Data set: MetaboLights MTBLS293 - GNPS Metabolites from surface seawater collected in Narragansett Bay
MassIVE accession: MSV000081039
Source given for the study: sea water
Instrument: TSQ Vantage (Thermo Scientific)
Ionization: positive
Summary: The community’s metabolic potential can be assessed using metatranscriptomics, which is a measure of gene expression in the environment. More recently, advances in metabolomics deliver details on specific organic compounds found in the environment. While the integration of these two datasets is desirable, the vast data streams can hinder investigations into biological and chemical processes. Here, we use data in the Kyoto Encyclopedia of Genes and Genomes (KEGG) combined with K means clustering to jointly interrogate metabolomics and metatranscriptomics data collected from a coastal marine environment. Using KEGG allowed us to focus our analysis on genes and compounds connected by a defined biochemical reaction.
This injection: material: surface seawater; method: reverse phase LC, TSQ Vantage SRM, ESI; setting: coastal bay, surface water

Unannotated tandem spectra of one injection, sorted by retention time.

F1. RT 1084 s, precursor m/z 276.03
(147.033 2)  (159.051 6)  (162.957 3)  (198.089 4)  (202.226 7)  (203.158 2)  (215.228 9)  (230.141 4)  (233.039 3)  (233.963 5)  (234.941 100)  (240.277 2)  (240.870 4)  (246.032 2)  (256.852 10)  (259.110 20)

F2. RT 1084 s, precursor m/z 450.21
(126.986 29)  (149.083 6)  (201.049 11)  (250.862 16)  (277.196 44)  (279.075 39)  (295.329 36)  (299.283 45)  (308.885 74)  (316.970 68)  (335.000 10)  (351.758 49)  (361.974 38)  (366.454 17)  (367.278 14)  (369.143 75)  (379.303 43)  (389.370 16)  (390.417 32)  (395.774 25)  (397.214 20)  (407.375 18)  (413.722 19)  (415.299 63)  (432.019 69)  (433.236 100)

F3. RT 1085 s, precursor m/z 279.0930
(148.932 2)  (200.955 100)  (202.007 88)  (203.044 3)  (219.068 5)  (219.985 5)  (237.071 2)  (262.093 5)  (263.084 3)

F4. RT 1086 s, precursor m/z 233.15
(104.996 4)  (107.069 6)  (109.098 5)  (119.087 4)  (120.931 58)  (131.098 3)  (145.073 12)  (147.060 13)  (148.992 54)  (151.040 7)  (159.011 100)  (169.024 4)  (171.214 3)  (173.059 6)  (175.154 4)  (177.128 9)  (182.090 7)  (187.159 11)  (189.138 14)  (190.995 56)  (192.018 6)  (197.139 6)  (200.125 12)  (201.009 7)  (208.838 7)  (212.218 7)  (215.049 94)  (216.007 21)

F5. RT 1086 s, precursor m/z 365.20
(201.047 5)  (217.039 7)  (231.175 3)  (275.153 2)  (283.179 3)  (285.282 6)  (287.287 5)  (293.087 3)  (300.979 4)  (311.306 9)  (319.115 6)  (323.827 11)  (329.096 26)  (333.047 4)  (342.029 5)  (347.068 100)

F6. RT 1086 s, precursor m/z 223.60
(93.088 2)  (136.952 2)  (164.803 14)  (176.942 31)  (182.010 7)  (182.866 15)  (187.094 3)  (191.173 2)  (203.026 100)  (205.103 12)  (206.158 2)  (207.046 4)  (211.085 3)  (211.791 31)

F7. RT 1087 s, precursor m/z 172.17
(90.031 3)  (115.945 41)  (125.883 3)  (130.062 100)

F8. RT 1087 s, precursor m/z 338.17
(156.001 2)  (195.124 3)  (202.058 4)  (235.087 2)  (256.215 6)  (266.202 3)  (293.103 100)  (297.026 4)  (302.238 12)  (303.310 3)  (319.106 5)  (320.019 20)  (321.041 10)  (322.213 3)

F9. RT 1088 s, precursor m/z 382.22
(171.101 3)  (221.119 4)  (227.175 6)  (249.245 2)  (293.305 3)  (296.169 2)  (301.176 12)  (319.263 4)  (337.237 7)  (340.824 3)  (347.094 16)  (350.096 3)  (364.996 100)  (373.296 6)

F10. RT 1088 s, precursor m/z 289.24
(94.864 2)  (133.040 2)  (139.113 9)  (145.029 20)  (157.059 8)  (159.127 5)  (165.016 4)  (169.144 4)  (171.088 6)  (184.981 9)  (197.045 11)  (199.100 10)  (203.159 3)  (213.083 7)  (215.196 17)  (225.013 10)  (229.235 9)  (231.240 3)  (233.155 4)  (243.276 11)  (245.205 2)  (246.873 2)  (248.018 25)  (251.836 2)  (258.237 6)  (261.062 4)  (265.115 2)  (271.064 100)

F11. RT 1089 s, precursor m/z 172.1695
(60.014 2)  (116.040 15)  (117.118 17)  (130.047 20)  (131.067 55)  (131.873 100)  (149.819 4)  (155.012 3)  (156.092 3)

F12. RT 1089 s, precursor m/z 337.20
(103.140 5)  (116.963 12)  (161.072 6)  (182.998 5)  (214.210 3)  (258.824 5)  (275.280 3)  (279.158 6)  (280.997 2)  (283.014 3)  (295.169 3)  (301.103 91)  (309.110 6)  (319.092 100)

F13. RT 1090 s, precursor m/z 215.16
(80.936 3)  (108.978 6)  (129.054 2)  (137.020 8)  (141.009 2)  (145.014 3)  (159.059 10)  (167.970 3)  (169.039 4)  (171.132 6)  (173.187 4)  (173.934 44)  (179.209 3)  (194.104 4)  (197.036 100)  (197.938 10)

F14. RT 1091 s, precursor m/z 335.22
(143.076 3)  (149.036 10)  (155.150 4)  (193.055 3)  (201.029 3)  (204.842 6)  (219.197 6)  (223.198 8)  (241.282 2)  (261.170 3)  (263.114 3)  (271.185 8)  (277.052 2)  (281.131 5)  (289.109 21)  (291.126 3)  (299.211 27)  (300.260 3)  (304.304 3)  (317.078 100)

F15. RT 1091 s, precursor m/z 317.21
(145.106 4)  (151.040 3)  (171.056 3)  (187.016 23)  (195.030 2)  (203.037 5)  (207.016 3)  (219.116 6)  (229.229 7)  (245.185 3)  (249.298 2)  (253.098 13)  (257.202 4)  (263.307 8)  (271.148 5)  (275.833 7)  (280.721 7)  (281.256 19)  (299.160 100)

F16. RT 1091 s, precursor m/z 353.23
(110.952 5)  (153.115 21)  (181.203 6)  (182.145 13)  (211.947 4)  (216.970 44)  (218.886 4)  (223.988 12)  (265.150 27)  (272.063 23)  (279.288 36)  (284.864 4)  (292.833 2)  (308.308 12)  (310.166 9)  (311.873 6)  (317.084 52)  (325.000 3)  (334.832 100)  (344.061 19)

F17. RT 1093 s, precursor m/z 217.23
(73.067 10)  (97.036 6)  (102.964 5)  (112.987 5)  (127.133 12)  (128.924 10)  (133.081 6)  (134.034 9)  (144.964 10)  (147.147 9)  (157.044 5)  (159.122 8)  (160.093 5)  (172.112 66)  (173.156 26)  (174.009 6)  (175.064 30)  (175.975 72)  (180.792 15)  (186.022 9)  (187.198 7)  (189.044 17)  (190.157 15)  (196.033 62)  (199.078 100)  (200.139 15)  (203.218 8)  (204.762 20)

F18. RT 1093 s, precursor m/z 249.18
(107.053 4)  (126.028 7)  (135.085 5)  (137.074 8)  (143.127 8)  (147.169 5)  (157.126 2)  (161.066 4)  (173.138 13)  (175.165 81)  (183.140 5)  (191.027 2)  (212.929 14)  (221.177 3)  (231.049 100)  (237.783 3)

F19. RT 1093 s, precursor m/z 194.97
(58.001 5)  (89.051 8)  (120.975 2)  (133.026 3)  (134.949 29)  (136.045 2)  (138.069 3)  (149.144 6)  (152.995 5)  (153.904 100)  (159.059 2)  (163.094 2)  (166.152 2)  (167.164 3)  (177.027 12)

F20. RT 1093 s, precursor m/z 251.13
(100.890 2)  (116.940 8)  (124.881 3)  (128.861 4)  (146.833 10)  (152.867 4)  (169.127 3)  (172.993 6)  (177.902 2)  (180.962 3)  (197.029 11)  (205.129 8)  (209.077 3)  (215.152 34)  (219.244 5)  (223.225 8)  (224.091 3)  (233.042 100)

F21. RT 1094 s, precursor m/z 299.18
(104.923 4)  (157.045 5)  (165.180 3)  (169.197 4)  (171.067 11)  (183.066 4)  (185.122 8)  (197.120 3)  (199.104 5)  (201.098 6)  (205.078 3)  (211.078 7)  (214.917 7)  (217.239 3)  (221.197 3)  (224.994 5)  (227.112 5)  (229.213 3)  (235.222 4)  (237.092 6)  (239.174 29)  (241.050 3)  (243.176 10)  (254.193 3)  (255.201 3)  (257.234 3)  (263.105 48)  (281.191 100)

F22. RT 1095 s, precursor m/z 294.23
(145.141 3)  (159.097 2)  (171.203 3)  (199.248 2)  (201.065 2)  (216.972 3)  (234.074 3)  (248.879 3)  (251.155 2)  (253.025 9)  (262.169 3)  (267.072 2)  (273.324 5)  (276.054 16)  (277.060 100)

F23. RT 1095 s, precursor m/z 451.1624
(187.952 6)  (209.035 2)  (212.217 8)  (221.111 3)  (275.285 4)  (280.041 2)  (319.884 3)  (337.179 12)  (361.045 2)  (366.331 7)  (369.456 5)  (370.138 5)  (378.797 2)  (383.417 13)  (391.200 7)  (393.317 4)  (405.137 100)  (406.193 2)  (409.209 2)  (419.124 3)  (422.871 2)  (432.415 3)  (433.290 26)

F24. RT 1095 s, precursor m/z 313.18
(115.076 3)  (119.114 3)  (130.925 2)  (136.976 3)  (147.163 3)  (159.136 4)  (185.115 7)  (199.150 13)  (203.245 4)  (204.208 3)  (205.065 9)  (211.079 7)  (227.182 3)  (230.995 5)  (235.148 6)  (237.083 3)  (239.132 6)  (244.981 4)  (247.047 3)  (249.039 4)  (253.010 4)  (266.991 15)  (269.060 7)  (270.939 4)  (272.008 3)  (277.028 27)  (285.211 4)  (295.063 100)

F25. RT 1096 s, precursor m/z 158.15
(57.002 2)  (75.982 3)  (101.969 100)  (106.878 5)  (115.984 8)  (116.915 35)  (140.103 5)

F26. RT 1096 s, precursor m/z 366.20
(168.140 5)  (171.166 9)  (194.043 4)  (199.251 4)  (220.034 10)  (221.997 6)  (231.066 10)  (232.168 3)  (248.313 5)  (250.204 20)  (266.217 13)  (283.190 9)  (286.240 17)  (294.201 8)  (302.251 6)  (310.893 5)  (312.198 15)  (320.208 4)  (320.865 4)  (324.995 6)  (326.159 6)  (330.262 65)  (330.961 11)  (337.314 4)  (347.001 27)  (348.056 100)  (348.933 12)  (351.153 6)

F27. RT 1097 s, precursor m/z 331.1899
(130.037 4)  (141.923 5)  (160.186 5)  (172.157 4)  (172.972 5)  (188.115 15)  (199.224 5)  (200.145 8)  (214.036 3)  (217.912 9)  (230.151 6)  (235.935 12)  (242.819 3)  (248.145 4)  (250.061 8)  (260.284 6)  (262.258 9)  (268.072 4)  (286.066 10)  (286.986 5)  (288.023 12)  (291.156 7)  (295.214 2)  (296.214 30)  (304.139 4)  (313.736 31)  (314.256 100)  (315.171 9)

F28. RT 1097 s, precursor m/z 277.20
(159.038 4)  (171.063 100)  (217.049 3)  (221.087 2)  (231.202 4)  (233.034 4)  (235.084 32)  (235.953 3)  (241.101 14)  (245.111 3)  (248.981 3)  (259.132 47)  (262.896 5)

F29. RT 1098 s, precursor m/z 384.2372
(129.145 12)  (146.962 5)  (163.094 4)  (177.097 5)  (182.978 5)  (185.037 14)  (187.151 10)  (197.124 12)  (203.157 7)  (205.110 6)  (215.077 15)  (233.131 44)  (235.188 11)  (240.907 3)  (243.279 6)  (249.242 4)  (251.022 21)  (267.226 4)  (268.058 4)  (277.156 27)  (295.208 47)  (313.192 88)  (331.155 100)  (341.369 6)  (349.153 75)  (365.836 6)  (366.403 12)  (367.061 4)

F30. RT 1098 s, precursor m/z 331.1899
(159.061 3)  (177.146 2)  (183.114 3)  (185.123 3)  (187.124 13)  (199.076 8)  (200.868 2)  (225.119 5)  (235.084 11)  (245.107 4)  (249.270 6)  (253.130 4)  (267.124 10)  (269.134 3)  (275.246 2)  (277.154 16)  (295.228 25)  (313.136 100)

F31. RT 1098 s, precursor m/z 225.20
(83.012 6)  (94.960 5)  (97.077 3)  (100.005 100)  (108.997 8)  (123.049 5)  (125.951 3)  (137.027 3)  (138.954 3)  (143.074 8)  (149.118 2)  (151.068 4)  (154.951 3)  (179.149 3)  (183.041 3)  (183.960 7)  (189.092 2)  (196.990 3)  (203.917 5)  (207.184 14)  (210.119 5)

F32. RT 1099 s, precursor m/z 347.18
(108.924 3)  (117.929 11)  (118.945 3)  (135.113 2)  (150.846 6)  (185.003 4)  (186.922 7)  (188.970 3)  (200.244 18)  (207.262 6)  (216.911 14)  (219.123 3)  (220.762 4)  (231.160 31)  (241.169 3)  (245.028 3)  (264.263 28)  (265.307 14)  (279.121 45)  (289.119 10)  (293.309 9)  (297.179 9)  (300.972 13)  (311.192 26)  (312.134 2)  (319.886 6)  (329.037 100)  (338.293 8)

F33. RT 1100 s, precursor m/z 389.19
(138.869 3)  (149.058 4)  (169.117 11)  (178.214 3)  (190.158 4)  (195.077 4)  (210.863 8)  (223.038 3)  (225.149 9)  (255.092 9)  (258.036 3)  (268.216 2)  (273.046 8)  (282.982 4)  (287.005 4)  (303.285 20)  (306.105 6)  (314.948 11)  (320.133 28)  (329.116 14)  (331.164 4)  (343.146 9)  (345.098 14)  (347.369 5)  (353.275 36)  (359.197 3)  (371.219 100)  (371.833 3)

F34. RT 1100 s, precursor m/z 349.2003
(127.050 3)  (132.030 5)  (153.884 3)  (155.094 10)  (183.055 5)  (198.209 3)  (206.263 14)  (219.129 7)  (226.168 6)  (238.202 5)  (253.213 6)  (256.236 13)  (263.297 4)  (267.919 14)  (272.306 34)  (287.169 12)  (292.098 14)  (304.346 10)  (309.257 39)  (322.081 12)  (331.075 14)  (332.241 100)  (332.945 21)

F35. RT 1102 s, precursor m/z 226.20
(91.941 3)  (97.991 2)  (100.011 100)  (100.939 68)  (126.049 4)  (127.024 11)  (143.072 8)  (144.025 10)  (170.174 2)  (180.206 5)  (184.925 10)  (205.180 10)  (208.156 4)  (214.200 3)

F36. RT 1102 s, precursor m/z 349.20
(128.992 3)  (149.036 11)  (155.018 6)  (159.200 3)  (185.197 2)  (195.086 2)  (196.853 4)  (215.162 4)  (220.197 3)  (233.031 11)  (247.177 3)  (256.992 9)  (267.290 2)  (277.177 11)  (281.062 3)  (285.167 8)  (287.318 4)  (291.141 3)  (292.298 4)  (295.143 20)  (303.111 24)  (304.234 4)  (305.114 3)  (307.969 4)  (312.992 34)  (318.227 3)  (331.125 100)  (332.397 7)

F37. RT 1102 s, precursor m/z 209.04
(99.916 3)  (108.919 4)  (109.955 2)  (111.002 6)  (127.094 100)  (132.077 2)  (133.146 3)  (146.998 3)  (149.042 9)  (153.077 17)  (163.157 20)  (164.971 4)  (168.000 14)  (173.216 13)  (177.187 8)  (179.157 6)  (181.099 8)  (191.114 26)

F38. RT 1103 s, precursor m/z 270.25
(102.861 4)  (124.116 3)  (133.054 3)  (154.994 7)  (155.992 10)  (183.954 4)  (187.991 6)  (206.182 12)  (223.864 4)  (225.133 100)  (226.165 31)  (226.925 6)  (228.264 10)  (234.232 8)  (241.054 3)  (249.998 12)  (252.168 88)  (252.974 12)

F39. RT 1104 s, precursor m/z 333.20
(174.929 4)  (201.241 4)  (203.103 4)  (204.922 9)  (226.907 9)  (228.852 3)  (230.131 2)  (232.891 4)  (237.175 6)  (264.948 3)  (268.838 6)  (272.940 11)  (287.063 10)  (287.754 3)  (296.052 5)  (297.176 35)  (298.121 7)  (303.312 5)  (305.177 5)  (315.092 100)  (316.168 9)

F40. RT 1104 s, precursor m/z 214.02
(88.092 17)  (93.963 33)  (95.025 25)  (119.974 4)  (128.941 11)  (131.085 12)  (134.967 10)  (145.039 4)  (152.073 6)  (153.133 3)  (155.930 7)  (158.053 42)  (159.208 12)  (161.043 14)  (167.841 36)  (171.149 47)  (172.142 8)  (173.030 100)  (175.823 8)  (177.107 11)  (178.227 14)  (179.149 11)  (186.170 6)  (186.931 7)  (192.903 11)  (193.782 8)  (196.097 59)  (196.956 5)

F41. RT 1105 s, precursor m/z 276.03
(173.202 3)  (193.071 2)  (194.930 3)  (203.177 3)  (213.065 4)  (215.053 58)  (216.204 45)  (233.286 5)  (234.905 100)  (244.171 3)  (257.150 14)  (258.079 15)  (258.987 3)

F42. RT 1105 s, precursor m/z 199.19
(66.995 2)  (69.027 5)  (71.947 2)  (79.960 3)  (80.949 3)  (82.001 2)  (83.045 5)  (84.002 3)  (95.020 5)  (96.045 3)  (97.056 9)  (98.046 4)  (108.114 7)  (110.074 2)  (110.944 7)  (112.021 3)  (121.030 4)  (122.084 7)  (129.081 3)  (131.062 2)  (143.111 3)  (157.116 10)  (158.004 100)  (163.027 25)  (167.124 3)  (177.790 6)  (181.117 34)  (182.068 3)

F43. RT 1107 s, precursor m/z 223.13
(151.076 4)  (163.132 13)  (165.163 2)  (176.982 86)  (181.146 5)  (182.110 12)  (187.204 3)  (191.103 3)  (195.128 2)  (203.180 4)  (205.015 100)  (206.932 9)  (208.209 4)

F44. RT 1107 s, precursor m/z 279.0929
(109.106 4)  (149.134 3)  (166.802 9)  (168.088 3)  (197.950 19)  (199.064 8)  (200.999 56)  (201.984 100)  (203.195 5)  (205.810 11)  (216.041 3)  (234.084 2)  (237.137 4)  (239.151 5)  (253.202 2)  (258.047 7)  (262.154 14)  (262.782 3)

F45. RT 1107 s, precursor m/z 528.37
(306.879 3)  (308.029 6)  (318.898 7)  (357.280 8)  (406.007 8)  (416.038 3)  (419.431 16)  (435.233 9)  (436.661 5)  (455.345 9)  (457.515 52)  (470.798 16)  (483.366 5)  (484.276 5)  (511.019 100)  (511.667 3)

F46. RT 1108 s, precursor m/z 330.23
(134.000 3)  (147.883 8)  (196.041 4)  (201.861 8)  (215.050 7)  (218.113 10)  (230.279 27)  (242.250 3)  (249.250 2)  (252.025 6)  (255.195 8)  (271.246 15)  (283.828 50)  (285.157 9)  (298.228 16)  (299.322 12)  (303.029 7)  (311.134 5)  (312.263 100)  (312.928 56)

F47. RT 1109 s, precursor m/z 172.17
(59.958 3)  (72.005 3)  (88.879 20)  (89.892 9)  (115.975 42)  (125.969 7)  (130.077 100)  (130.973 4)  (154.045 4)  (155.105 8)

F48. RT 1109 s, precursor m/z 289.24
(85.047 2)  (132.868 5)  (145.002 30)  (163.166 11)  (167.994 9)  (170.083 8)  (187.192 3)  (187.881 3)  (190.031 5)  (195.217 10)  (203.210 6)  (215.033 16)  (216.884 3)  (225.280 3)  (229.138 7)  (231.153 9)  (243.161 4)  (244.148 31)  (245.047 8)  (246.276 6)  (247.266 32)  (247.918 34)  (256.804 33)  (257.312 11)  (259.303 14)  (261.099 6)  (271.081 100)  (271.905 5)

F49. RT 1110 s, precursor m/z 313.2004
(89.996 8)  (108.947 3)  (135.917 3)  (166.008 20)  (232.016 6)  (246.291 5)  (254.078 7)  (258.029 3)  (260.776 3)  (268.125 20)  (269.157 5)  (270.284 5)  (273.277 7)  (278.206 13)  (281.948 7)  (286.315 8)  (291.158 11)  (296.103 100)  (296.971 64)  (298.946 12)

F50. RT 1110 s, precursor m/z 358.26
(276.129 5)  (277.053 21)  (295.025 100)  (312.918 27)  (315.344 4)  (316.969 2)  (339.863 2)  (340.372 3)

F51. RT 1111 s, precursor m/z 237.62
(94.859 5)  (121.045 4)  (122.999 14)  (127.049 4)  (139.035 6)  (140.962 4)  (147.043 18)  (148.949 13)  (154.973 8)  (156.191 4)  (163.134 4)  (181.232 8)  (181.969 9)  (187.007 12)  (191.109 20)  (192.962 4)  (195.012 6)  (196.002 30)  (200.196 4)  (201.038 6)  (201.968 4)  (209.171 17)  (210.210 5)  (210.868 3)  (213.887 19)  (217.168 23)  (219.090 100)  (219.944 5)
